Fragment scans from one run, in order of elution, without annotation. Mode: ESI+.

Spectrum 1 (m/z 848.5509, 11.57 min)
strong (>30%): 158.9687 226.9506 644.5954
medium (5-30%): 227.9647 644.5181 645.5897 670.6000
weak (<5%): 95.0928 159.9710 226.8976 229.1486 244.1309 313.2100 646.6104 710.5491

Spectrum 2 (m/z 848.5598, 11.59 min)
strong (>30%): 158.9676 226.9499
medium (5-30%): 226.8813 644.5887 645.4998 645.5748 670.6105
weak (<5%): 134.0138 184.9739 227.9561 306.0019 644.4960 646.5847 671.5931 845.6196 846.5209

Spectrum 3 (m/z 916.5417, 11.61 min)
strong (>30%): 158.9685 226.9541
medium (5-30%): 294.9328 644.5957 645.5655 645.5994
weak (<5%): 850.6564

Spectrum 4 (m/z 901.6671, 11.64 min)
strong (>30%): 901.6778
medium (5-30%): 107.0834 226.9509 498.9105 835.6765
weak (<5%): 119.0932 175.0356 258.0670 263.2535 356.0727 428.3852

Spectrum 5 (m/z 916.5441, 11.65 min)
strong (>30%): 158.9669 226.9535
medium (5-30%): 294.9345 630.4806 644.6000 645.5574 850.6950
weak (<5%): 158.9236 226.8894 227.9516 645.6002 696.6053 848.6808 913.7214

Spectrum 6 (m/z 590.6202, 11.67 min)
strong (>30%): 590.6224
medium (5-30%): 109.1108 181.0222 240.2646 268.2770 268.3077 269.2937 322.3391 350.3718
weak (<5%): 158.9651 269.2656 336.3661 490.5081 572.6193 587.6130 588.5558

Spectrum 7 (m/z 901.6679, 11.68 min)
strong (>30%): 901.6658
medium (5-30%): 158.9667 186.0933 226.8939 226.9359 226.9546 256.0715 336.9033 342.9121 350.9971 362.9036 430.8287 494.8634 670.6237

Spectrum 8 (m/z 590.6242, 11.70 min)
strong (>30%): 590.6207
medium (5-30%): 268.3053 322.3490 350.3768
weak (<5%): 108.0919 146.9836 241.2753 308.3299 321.1270 322.3152 350.3473 354.3647 385.0104 588.5306 588.5873

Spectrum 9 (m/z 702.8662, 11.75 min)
strong (>30%): 184.0753 226.9526
medium (5-30%): 158.9701 185.0772 362.9207
weak (<5%): 227.9436 294.9459

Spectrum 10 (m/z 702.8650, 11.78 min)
strong (>30%): 184.0756 226.9534
medium (5-30%): 158.9663 362.9257
weak (<5%): 185.0732 294.9364 335.2140

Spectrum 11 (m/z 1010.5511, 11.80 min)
strong (>30%): 158.9675 226.9545
medium (5-30%): 227.9576 294.9353 362.9407 670.5463 670.6179
weak (<5%): 124.1128 269.9935 430.9126 666.5096 671.6138

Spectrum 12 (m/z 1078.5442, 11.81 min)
strong (>30%): 226.9541
medium (5-30%): 158.9725 227.9613 243.9530 294.9425 362.9164 430.9146 671.6469 725.5466
weak (<5%): 670.5439 1012.7154 1014.7560

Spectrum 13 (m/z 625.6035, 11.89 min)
strong (>30%): 264.2696 622.0283 625.6052
medium (5-30%): 158.9638 206.9693 216.9215 226.9519 252.2627 265.2704 266.9275 270.9806 282.2652 284.2890 340.3470 354.9743 393.9663 394.9808 413.9910 455.9940 477.9864 493.9906 540.0030 621.9555 623.0382 623.6330 624.0325

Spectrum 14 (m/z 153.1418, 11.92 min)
strong (>30%): 153.1426
medium (5-30%): 111.0992 122.0940
weak (<5%): 96.0895

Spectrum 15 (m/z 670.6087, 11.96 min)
strong (>30%): 670.6121
medium (5-30%): 158.9683 226.9358 226.9553 303.1611
weak (<5%): 244.9869 311.2923 328.2217 407.3893 629.4193 668.6102

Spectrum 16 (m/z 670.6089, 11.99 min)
strong (>30%): 670.6146
medium (5-30%): 158.9694 226.9270 226.9562 227.9572 303.1508 605.5283 668.5242
weak (<5%): 135.1104 176.0690 226.8806 250.1302 266.1976 344.3017 656.5919 667.5835

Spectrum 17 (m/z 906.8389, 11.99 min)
strong (>30%): 226.9529 362.9273 430.9142
medium (5-30%): 158.9684 226.9151 227.9563 294.9365 363.9266 498.8589 498.9045
weak (<5%): 107.0912 219.9367 226.8593 226.8822 276.9429 294.8959 296.9495 321.2474 463.0659 466.9639 472.2997 504.7796 566.8958 837.6613 902.6063 902.6737 904.7693

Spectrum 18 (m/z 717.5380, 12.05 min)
strong (>30%): 226.9515 349.2007 717.5403
medium (5-30%): 158.9667 176.0702 243.9457 244.9859 350.2025 380.9537
weak (<5%): 107.9743 169.0089 176.0412 227.9578 351.2116 378.9114 379.9107 714.6522 715.6314

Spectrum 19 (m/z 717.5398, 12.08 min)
strong (>30%): 226.9544 349.1970 717.5439
medium (5-30%): 158.9672 174.9549 176.0497 200.9597 242.9275 243.9426 350.1970 351.1996 362.9185 379.9273
weak (<5%): 107.9711 146.9769 147.1203 151.1491 240.2463 244.9827 246.1240 311.9172 321.2278 348.0008 348.9193 362.8857 646.4675

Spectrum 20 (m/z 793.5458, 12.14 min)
strong (>30%): 542.4893 543.4940 666.4798 667.4880 725.5529 726.5649
medium (5-30%): 146.9847 184.0763 226.9517 520.5152 544.5084 658.6049 659.6045 666.3438 667.4134 668.4646 669.4806 725.4674 727.5560
weak (<5%): 200.9501 216.9185 243.9381 270.9800 502.4984 521.5006 658.5527 790.5229

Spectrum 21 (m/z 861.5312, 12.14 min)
strong (>30%): 542.4911 666.4772 667.4839 725.5497 726.5522
medium (5-30%): 146.9657 146.9838 200.9582 226.9508 542.4070 543.4318 543.4968 544.4957 668.4740 669.4961 725.3712 725.4148 726.4735 727.5499
weak (<5%): 158.9649 216.8804 249.9064 294.9075 317.0075 336.9299 362.9219 364.9033 365.9801 420.8642 430.9089 447.9107 658.5999 666.2885 726.4153 727.4594 858.5763

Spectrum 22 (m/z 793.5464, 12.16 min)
strong (>30%): 542.4891 543.4948 666.4827 667.4863 725.5508
medium (5-30%): 146.9853 226.9532 542.3837 544.5001 668.4961 726.5555 727.5632
weak (<5%): 184.0782 280.2643 336.9331 520.5160 658.6069 667.3539 725.3752

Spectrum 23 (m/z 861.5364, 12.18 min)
strong (>30%): 542.4879 543.4978 666.4830 667.4876 725.5546 726.5591
medium (5-30%): 146.9858 226.9528 544.4987 668.4913 725.3958 727.5261 727.5668
weak (<5%): 158.9701 208.0043 521.5140 542.3610

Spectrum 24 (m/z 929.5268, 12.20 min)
strong (>30%): 666.4872 725.5573 726.5620
medium (5-30%): 146.9853 200.9572 226.9536 542.4957 543.4952 667.4875 727.5618
weak (<5%): 158.9686 336.9265 420.8819 542.4042 668.4833

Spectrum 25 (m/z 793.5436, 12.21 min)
strong (>30%): 542.4897 543.4934 666.4825 667.4852 725.5577 726.5624
medium (5-30%): 146.9855 200.9549 226.9534 544.4928 668.4913 727.5545

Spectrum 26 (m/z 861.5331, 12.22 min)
strong (>30%): 226.9544 542.4888 666.4833 667.4833 725.5577 726.5584
medium (5-30%): 146.9829 158.9696 200.9565 362.9260 430.9164 472.8945 543.4979 544.5021 668.4938 727.5652
weak (<5%): 216.9242 336.9205 520.5049 666.3209 667.3642 725.4232

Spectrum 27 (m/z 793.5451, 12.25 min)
strong (>30%): 542.4866 543.4908 666.4805 667.4848 725.5569 726.5591
medium (5-30%): 146.9847 200.9550 226.9539 336.9286 544.4953 668.4910 727.5610
weak (<5%): 158.9661 362.9185 404.9092 430.9067 502.4948 520.5068 543.4005 725.4155

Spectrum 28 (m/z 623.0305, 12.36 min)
strong (>30%): 477.9876 540.0073 558.0148 623.0317
medium (5-30%): 204.9772 245.9360 247.9401 274.9350 280.8880 287.9438 289.9453 291.9460 292.9252 331.9526 351.9636 353.9501 393.9674 395.9641 413.9799 414.9824 415.9637 416.9489 435.9827 455.9875 457.9820 475.9936 478.9932 496.0083 541.0137
weak (<5%): 290.0046 290.9257 329.9604 333.9479 352.9513 373.9654 391.9789

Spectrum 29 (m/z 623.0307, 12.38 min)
strong (>30%): 477.9851 540.0070 623.0320
medium (5-30%): 204.9811 287.9444 289.9464 291.9414 329.9567 331.9547 349.9718 351.9597 353.9550 354.9451 373.9712 393.9718 411.9764 413.9736 415.9695 455.9851 457.9773 475.9951 494.0041 539.9106 541.0085 558.0098 559.0098
weak (<5%): 125.9945 208.9627 248.9779 269.9385 288.9274 290.9258 352.9402 391.9599 393.9129 416.9752

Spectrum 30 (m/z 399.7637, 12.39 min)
strong (>30%): 184.0755 256.0055 274.0141
medium (5-30%): 104.1104 115.9688 133.9755 214.9405 255.9635 257.0095 258.0101 264.2675
weak (<5%): 117.9653 125.0054 151.9852 157.0023 172.0067 183.0267 184.0174 185.0779 188.9265 210.0437 236.0624 237.9831 254.0041 265.2657 273.9575 297.0241 299.1336 309.9499 370.2621 379.2541

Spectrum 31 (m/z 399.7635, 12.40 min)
strong (>30%): 184.0756 256.0040
medium (5-30%): 104.1143 115.9673 133.9748 185.0764 214.9406 254.0045 257.0068 264.2675 274.0114
weak (<5%): 95.0874 109.1086 121.1055 149.9804 188.9285 194.9371 235.0587 239.9927 251.1354 255.0182 258.0011 262.2474 274.2467 275.0152 290.2589 334.9371 353.9642 374.2089 379.2354 388.2527

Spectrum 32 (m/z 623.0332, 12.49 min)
strong (>30%): 393.9702 477.9859 540.0050 558.0212 623.0306
medium (5-30%): 287.9509 289.9439 331.9529 351.9554 395.9711 413.9736 415.9753 455.9870 457.9804 475.9953 478.9843 541.0096
weak (<5%): 125.9963 204.9755 245.9318 247.9350 274.9291 290.9316 291.9407 292.9226 311.9488 329.9555 352.9452 353.9395 371.9649 391.9728 416.9684 456.9886 476.9946 559.0186 602.0251

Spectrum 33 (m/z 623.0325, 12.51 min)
strong (>30%): 477.9883 540.0059 623.0320
medium (5-30%): 269.9390 287.9474 289.9484 329.9568 331.9530 333.9501 351.9558 393.9705 395.9626 413.9768 415.9682 455.9886 457.9842 475.9977 541.0115 558.0167
weak (<5%): 125.9941 204.9828 248.9877 274.9311 290.9324 291.9246 292.9211 349.9685 353.9469 371.9677 391.9753 416.9549 476.9934 477.9104 478.9808 559.0157

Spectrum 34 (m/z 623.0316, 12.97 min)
strong (>30%): 477.9881 540.0053 558.0165 623.0298
medium (5-30%): 289.9417 291.9390 331.9542 351.9608 353.9557 373.9669 393.9695 413.9756 415.9725 455.9873 457.9820 475.9910 478.9819 541.0043 559.0196
weak (<5%): 125.9967 245.9392 269.9371 274.9344 287.9476 290.9308 311.9448 329.9597 333.9495 349.9631 352.9455 371.9655 395.9645 411.9803 416.9638 539.8894 602.0210

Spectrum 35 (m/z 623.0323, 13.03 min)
strong (>30%): 477.9881 540.0058 623.0331
medium (5-30%): 289.9471 331.9545 351.9614 393.9699 413.9752 415.9723 455.9844 457.9801 475.9923 541.0082 558.0187
weak (<5%): 125.9971 269.9391 287.9415 290.9279 291.9402 309.9517 311.9496 333.9482 353.9563 373.9601 391.9803 478.9849 559.0225

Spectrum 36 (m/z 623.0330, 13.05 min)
strong (>30%): 477.9850 540.0077 558.0161 623.0328
medium (5-30%): 269.9399 289.9423 290.9304 329.9559 331.9525 351.9571 353.9558 393.9713 413.9763 415.9722 455.9861 457.9826 475.9906 541.0089
weak (<5%): 125.9960 287.9482 291.9386 292.9251 333.9512 349.9656 352.9464 354.9462 373.9657 391.9750 395.9622 411.9814 416.9596 478.9839 559.0176 602.0170

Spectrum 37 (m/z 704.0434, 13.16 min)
strong (>30%): 644.0099
medium (5-30%): 184.0684 431.1778 602.0237 622.0274 643.8585 643.9125 645.0061

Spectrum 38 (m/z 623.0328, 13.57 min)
strong (>30%): 477.9880 540.0064 558.0187 623.0339
medium (5-30%): 125.9960 289.9431 331.9554 351.9615 393.9715 413.9758 415.9727 455.9870 457.9803 475.9951 541.0105
weak (<5%): 204.9745 247.9333 287.9497 290.9282 291.9406 311.9488 329.9577 333.9510 352.9482 353.9551 395.9659 416.9579 478.9842 559.0189

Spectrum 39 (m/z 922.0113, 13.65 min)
strong (>30%): 922.0173
weak (<5%): 301.1419 338.8561 381.2258 440.8845 501.9295 789.8229 790.0066

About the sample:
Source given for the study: animalia
Acquired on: maXis
Preparation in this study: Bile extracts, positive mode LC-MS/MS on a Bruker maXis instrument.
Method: positive mode LC-MS/MS, maXis
Material: bile
Title: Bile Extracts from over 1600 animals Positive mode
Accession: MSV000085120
